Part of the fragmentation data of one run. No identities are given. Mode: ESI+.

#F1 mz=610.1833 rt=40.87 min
strong (>30%): 355.069
medium (5-30%): 149.044 167.055 221.083 239.094 281.050 285.009 299.061 400.983 415.035 418.994
weak (<5%): 225.042 266.998 339.037 344.975 359.027 373.079 489.053

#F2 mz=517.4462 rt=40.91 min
strong (>30%): 405.373
medium (5-30%): 363.340 499.483 502.489
weak (<5%): 251.195 364.130 387.262 406.319 429.288 441.277 443.466 445.468 457.383 459.425 461.416 482.324 485.439 500.508

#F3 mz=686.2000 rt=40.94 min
strong (>30%): 149.044 221.083 225.042 239.094 285.008 341.016 343.016 355.069 359.027 360.027 361.025
medium (5-30%): 167.055 227.039 287.005 299.061 356.070 357.066 402.982

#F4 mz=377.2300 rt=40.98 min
strong (>30%): 359.389
medium (5-30%): 195.142 217.174 227.184 233.261 247.201 284.271 293.262 299.213 302.356 303.306 317.204 319.283 333.092 335.250 341.320 342.264 360.248

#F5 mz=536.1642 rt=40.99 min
strong (>30%): 149.044 281.050 299.061 415.035
medium (5-30%): 167.055 221.083 223.063 239.094 341.017 344.975 359.027
weak (<5%): 147.065 225.042 283.028 297.082 326.964 355.069 503.106

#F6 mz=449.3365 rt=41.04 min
strong (>30%): 431.347
medium (5-30%): 183.010 291.188 309.190 329.139 335.237 347.241 349.245 361.312 387.304 389.122 390.381 391.372 393.293 404.447 432.347 433.156
weak (<5%): 392.482

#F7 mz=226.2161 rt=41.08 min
strong (>30%): 166.095 167.173 208.206
medium (5-30%): 86.104 100.114 122.145 126.169 150.172
weak (<5%): 123.041 124.148 148.103 154.015 155.081 165.188 168.143 180.147 180.888 184.158

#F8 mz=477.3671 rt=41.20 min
strong (>30%): 459.421 460.446
medium (5-30%): 205.197 271.068 347.422 388.702 389.386 401.407 403.377 415.311 417.422 419.353 421.337 441.459 442.434 469.573
weak (<5%): 337.266 377.677

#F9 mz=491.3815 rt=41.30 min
strong (>30%): 473.455
medium (5-30%): 265.221 341.171 345.193 359.184 371.235 403.313 406.101 431.298 432.106 433.448 435.421 445.390 447.086 455.468 456.438 474.397 482.952

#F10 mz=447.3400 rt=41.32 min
strong (>30%): 141.045 289.103 307.212 429.411 431.168
medium (5-30%): 85.118 99.123 359.254 373.146 389.356 391.256 428.665 430.324 438.977
weak (<5%): 369.308 387.280 412.388 431.979

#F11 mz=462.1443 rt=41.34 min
strong (>30%): 445.161
medium (5-30%): 443.679 444.440
weak (<5%): 123.051 178.155 239.245 343.234 377.301 402.118 415.234 427.353 446.089 453.537

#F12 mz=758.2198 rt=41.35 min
strong (>30%): 184.073 299.061 359.027
medium (5-30%): 149.044 167.055 221.083 225.042 239.094 281.050 285.009 341.017 344.976 355.069 415.035 429.088
weak (<5%): 124.999 326.964 475.002

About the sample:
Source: Homo sapiens
Mass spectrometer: LTQ Orbitrap Velos
Treatment: icMERS-CoV infection
Material: primary lung fibroblasts
Time: 36 h
Method: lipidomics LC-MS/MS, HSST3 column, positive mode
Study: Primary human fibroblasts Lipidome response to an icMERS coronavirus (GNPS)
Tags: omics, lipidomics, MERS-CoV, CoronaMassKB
